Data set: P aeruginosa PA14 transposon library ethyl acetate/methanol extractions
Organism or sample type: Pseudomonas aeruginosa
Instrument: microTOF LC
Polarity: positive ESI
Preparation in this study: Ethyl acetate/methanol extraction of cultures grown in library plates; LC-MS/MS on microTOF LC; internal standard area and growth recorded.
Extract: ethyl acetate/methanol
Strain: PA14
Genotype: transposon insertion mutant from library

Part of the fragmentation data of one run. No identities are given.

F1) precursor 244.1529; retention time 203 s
strong (>30%): 158.0585 159.0654 162.0582 172.0764 173.0821 175.0641 176.0671 196.0801 216.1036
medium (5-30%): 120.0428 132.0399 144.0417 145.0610 146.0640 154.0871 155.0697 160.0703 161.0799 169.1054 174.0564 177.0715 182.0939 183.0695 184.0689 185.0734 186.0844 187.0907 197.0752 198.0860 201.1104 207.0564 210.0810 211.1124 212.1058 224.1025 242.1508

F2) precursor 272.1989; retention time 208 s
strong (>30%): 159.0661 172.0753 184.0739 185.0848 270.1873
medium (5-30%): 116.9900 129.0688 130.0628 147.0564 158.0689 160.0685 162.0606 168.0795 173.0780 175.0674 176.0640 186.0937 188.0688 189.0754 198.0966 202.0883 207.0568 210.9362 222.0110 224.0540 230.1572

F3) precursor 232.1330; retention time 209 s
strong (>30%): 159.0685 175.0620 230.1545
medium (5-30%): 144.0731 146.0609 147.0682 160.0786 173.0819 176.0638 186.0897 215.0197

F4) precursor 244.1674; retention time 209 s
strong (>30%): 159.0668 244.1679
medium (5-30%): 70.0660 106.0748 111.1159 130.0650 132.0475 146.0609 160.0758 168.0794 172.0759 175.0609 176.0723 184.0757 185.0824 188.0818 200.0726 242.1530
weak (<5%): 104.0495 158.0688 173.0826 177.0039 182.8864 186.0565 199.0640 202.0972 212.0763 224.9457

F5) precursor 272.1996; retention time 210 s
strong (>30%): 270.1883 272.2031
medium (5-30%): 159.0689 168.0853 172.0742 173.0822 175.0673 184.0753 185.0824 186.0908
weak (<5%): 118.0679 140.0538 145.0535 158.0528 160.0625 161.0721 176.9700 183.1019 188.0774 194.0508 198.1209 199.0910 203.0589 210.8991 224.1243 234.1778

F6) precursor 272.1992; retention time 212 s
strong (>30%): 159.0668 172.0752 184.0771 270.1880 272.2014
medium (5-30%): 92.0507 160.0670 162.0522 176.0637 185.0791 186.0909 221.2799 231.1441
weak (<5%): 120.0724 168.0710 169.0723 173.0777 174.0817 175.0635 178.0568 179.0645 180.0697 181.0976 183.9220 188.0335 198.0748 202.0970 225.0602 226.0653

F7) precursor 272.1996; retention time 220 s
strong (>30%): 159.0672 272.2009
medium (5-30%): 158.0564 172.0752 184.0744 185.0829 270.1866
weak (<5%): 71.9888 123.1138 130.0695 143.0715 144.0338 147.0635 156.0871 160.0727 163.0595 167.0674 168.0840 169.0841 173.0768 175.0609 176.0673 177.0626 183.0692 186.0916 198.0867 199.0993 202.1055 212.1034 213.1071 220.9381 226.1223 230.1078

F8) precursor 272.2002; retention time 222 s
strong (>30%): 270.1848 272.2008
medium (5-30%): 159.0676 168.0775 172.0734 173.0794 184.0747 185.0817 186.0834
weak (<5%): 91.0565 143.0641 160.0768 170.0599 175.0624 181.8015 187.0890 188.0683 198.0885 226.1226 239.9281

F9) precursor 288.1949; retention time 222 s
strong (>30%): 159.0668 172.0774 175.0623 270.1862 286.1776 288.1973
medium (5-30%): 93.0563 134.0617 144.0417 145.0414 147.0638 156.0793 156.9805 157.0923 158.0610 160.0699 162.0629 170.0214 173.0738 176.0735 183.0655 184.0732 185.0792 186.0831 187.0577 188.0758 198.0979 199.0906 202.0877 214.1174 226.1322 228.1014 240.1256 255.1293 271.1914 272.1627

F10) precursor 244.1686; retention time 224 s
strong (>30%): 159.0687 244.1716
medium (5-30%): 160.0751 172.0768 173.0785 175.0618 184.0760 185.0802
weak (<5%): 92.0569 158.0560 162.0605 168.0794 174.0747 186.0916 197.0904 207.0475 229.0173 242.1602

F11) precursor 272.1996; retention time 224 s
strong (>30%): 159.0668 270.1844 272.2023
medium (5-30%): 160.0729 172.0746 173.0796 184.0755 185.0807 186.0887
weak (<5%): 146.0686 167.0645 168.0877 174.0819 175.0573 199.0955 214.1252

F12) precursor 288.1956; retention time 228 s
strong (>30%): 159.0686 286.1811 288.1976
medium (5-30%): 134.0619 146.0593 147.0669 158.0600 160.0731 162.0528 172.0775 173.0803 174.0600 175.0620 176.0653 184.0761 186.0822 188.0713 198.0932 200.1029 202.0789 212.1107 270.1856
weak (<5%): 79.0548 80.0553 133.0527 144.0419 156.0716 170.0601 180.9176 183.0616 185.0794 199.0981 226.1262 268.1653 271.2235 285.2078

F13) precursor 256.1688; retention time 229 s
strong (>30%): 159.0677 160.0785 172.0797 174.0539 175.0611 184.0771 186.0555 188.0645 198.0928 226.1254
medium (5-30%): 128.0424 130.0626 132.0442 135.0897 146.0622 156.0875 158.0607 162.0523 170.0934 171.0590 176.0637 177.0716 182.0941 183.0854 185.0756 189.0751 192.9424 194.0951 196.0825 199.0909 200.0807 202.0880 204.0773 212.1072 230.1181 237.2406

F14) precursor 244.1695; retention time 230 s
strong (>30%): 159.0680 184.0753 185.0821 242.1542 244.1700
medium (5-30%): 158.0608 160.0722 168.0812 172.0754 173.0780 175.0604 186.0853
weak (<5%): 146.0632 187.0897 198.0899

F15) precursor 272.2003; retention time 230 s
strong (>30%): 159.0672 184.0763 270.1859 272.2030
medium (5-30%): 172.0759 173.0792 185.0810 186.0855
weak (<5%): 145.0474 158.0635 160.0678 162.0634 168.0782 175.0650 199.0952

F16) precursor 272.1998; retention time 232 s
strong (>30%): 159.0688 270.1870 272.2023
medium (5-30%): 160.0709 172.0767 173.0835 184.0758 185.0820 186.0862
weak (<5%): 120.0430 130.0669 145.0519 168.0825 175.0623 176.0638 188.0669 198.0914 199.0983

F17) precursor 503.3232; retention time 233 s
strong (>30%): 244.1714 260.1638
medium (5-30%): 125.1095 130.0481 153.1328 154.1268 159.0720 160.0785 172.0777 245.1707 261.1694 262.1928 304.1569 387.9026 416.3899 455.3306
weak (<5%): 83.0483 243.0884 246.1790 258.1420

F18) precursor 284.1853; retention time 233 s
strong (>30%): 159.0665 184.0775 198.0919
medium (5-30%): 126.0882 134.0619 146.0576 156.0807 158.0607 162.0523 168.0831 169.0865 170.0628 172.0763 173.0909 174.0657 175.0564 176.0706 183.0673 185.0860 186.0781 188.0599 194.0863 197.0814 199.0955 200.0620 201.0824 210.0897 212.1133 213.0985 226.1326 228.0556 240.1431 268.1819 269.1640 282.1804 284.1841

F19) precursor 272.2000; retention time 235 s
strong (>30%): 159.0674 270.1868 272.2026
medium (5-30%): 172.0758 184.0748 185.0808 186.0909
weak (<5%): 130.0643 160.0710 162.0571 168.0842 173.0801 198.0883 200.1027

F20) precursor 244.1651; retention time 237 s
strong (>30%): 159.0685 172.0798 244.1688
medium (5-30%): 143.0720 145.0568 160.0704 175.0587 176.0722 184.0777 185.0823 186.0537 202.0789 203.0860 218.9442 242.1507
weak (<5%): 132.0327 136.9854 154.0793 158.0607 172.8310

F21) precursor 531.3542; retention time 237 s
strong (>30%): 260.1676 270.1850 272.1993
medium (5-30%): 143.0033 160.0785 188.0686 199.0999 209.9996 211.1396 215.1317 241.9468 261.0998 268.1610 271.1878 273.1994 274.2003 275.9830 284.0787 354.8075 380.2079 399.2196 439.1819

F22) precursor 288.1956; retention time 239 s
strong (>30%): 159.0661 286.1811 288.1970
medium (5-30%): 146.0609 158.0607 160.0769 162.0551 172.0741 175.0605 176.0640 183.0689 184.0754 185.0782 186.0614 188.0747 198.0889 202.0874 212.1128
weak (<5%): 130.0554 131.0751 132.0840 144.0469 147.0602 173.0760 174.0602 177.0703 187.0909 190.0757 199.0966 201.0745 226.1314 240.1450 241.1367 268.1715 268.9026 270.1735

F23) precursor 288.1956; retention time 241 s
strong (>30%): 286.1812 288.1949
medium (5-30%): 147.0677 158.0591 159.0678 160.0709 162.0554 172.0735 175.0624 183.0701 184.0743 188.0692 198.0898 199.0943
weak (<5%): 115.0606 144.0443 146.0578 156.0814 163.0519 168.0793 171.0723 173.0806 174.0555 176.0656 185.0828 186.0806 189.0779 197.0831 202.0790 212.1068 213.1078 226.1232 227.2362 240.1353 254.1533 270.1815

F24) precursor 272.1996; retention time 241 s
strong (>30%): 159.0682 184.0750 270.1877 272.2010
medium (5-30%): 160.0726 172.0746 173.0795 175.0626 185.0836 186.0891
weak (<5%): 162.0592 168.0824 169.0860 170.0584 183.0614 188.0698 198.0919

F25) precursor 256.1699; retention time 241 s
strong (>30%): 146.0593 159.0653 173.0838 175.0627 184.0755 186.0509
medium (5-30%): 116.9899 117.9917 130.0627 132.0474 136.0768 143.0034 147.0747 159.9818 160.0626 164.9374 169.0641 172.0740 174.0533 176.0722 185.0837 188.0729 192.0669 195.1177 196.0805 198.0890 198.9201 199.0999 202.0849 203.0224 214.0922 225.0412 226.1325 256.1674

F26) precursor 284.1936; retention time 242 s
strong (>30%): 146.0584 158.0551 159.0678 172.0714 175.0658 183.0658 184.0751 198.0913 226.1234
medium (5-30%): 77.0390 130.0681 140.9830 156.0814 160.0772 162.0573 166.0691 168.0772 169.0807 174.0532 183.1709 186.0645 187.0473 188.0712 197.0908 199.0864 200.0701 202.0927 208.0024 210.0883 212.1101 214.0859 215.0850 237.1033 240.1404 242.1452 284.1975

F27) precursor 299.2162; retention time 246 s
strong (>30%): 159.0670 172.0752 198.0889 297.2048 299.2148
medium (5-30%): 93.0625 136.0397 158.0634 160.0749 167.0809 173.0835 173.9305 175.0672 186.0909 199.0999 201.0835 212.0855 228.1403 244.1330 254.1533

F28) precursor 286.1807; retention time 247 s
strong (>30%): 159.0668 184.0754 198.0913 286.1815
medium (5-30%): 147.0668 158.0592 160.0730 162.0566 172.0751 173.0816 174.0576 175.0631 183.0654 185.0829 186.0716 188.0695 199.0989 212.1060 226.1259 227.1220 240.1401 284.2019
weak (<5%): 120.0447 146.0603 156.0786 162.8483 176.0675 196.0784 197.0870 200.0776 201.0743 268.1713 270.1838

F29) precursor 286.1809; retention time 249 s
strong (>30%): 159.0676 184.0760 198.0903 286.1802
medium (5-30%): 146.0581 147.0674 158.0622 160.0750 162.0543 172.0746 173.0802 174.0533 175.0620 183.0668 185.0808 186.0842 196.0818 212.1095 226.1233 240.1392 268.1683 284.1996
weak (<5%): 130.0655 134.0542 154.0654 156.0871 168.0799 176.0716 182.0921 188.0725 199.0985 200.0689 201.0829 202.0938 254.1487 270.1860

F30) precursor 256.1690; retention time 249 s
strong (>30%): 159.0683 172.0735 175.0600 184.0751 185.0788 186.0561 256.1690
medium (5-30%): 104.0427 131.0674 146.0601 147.0690 160.0741 168.0778 174.0561 176.0571 187.0554 188.0744 189.0833 190.0927 198.0905 200.0657 202.0830 231.2308 252.9549
weak (<5%): 158.0557 226.1081
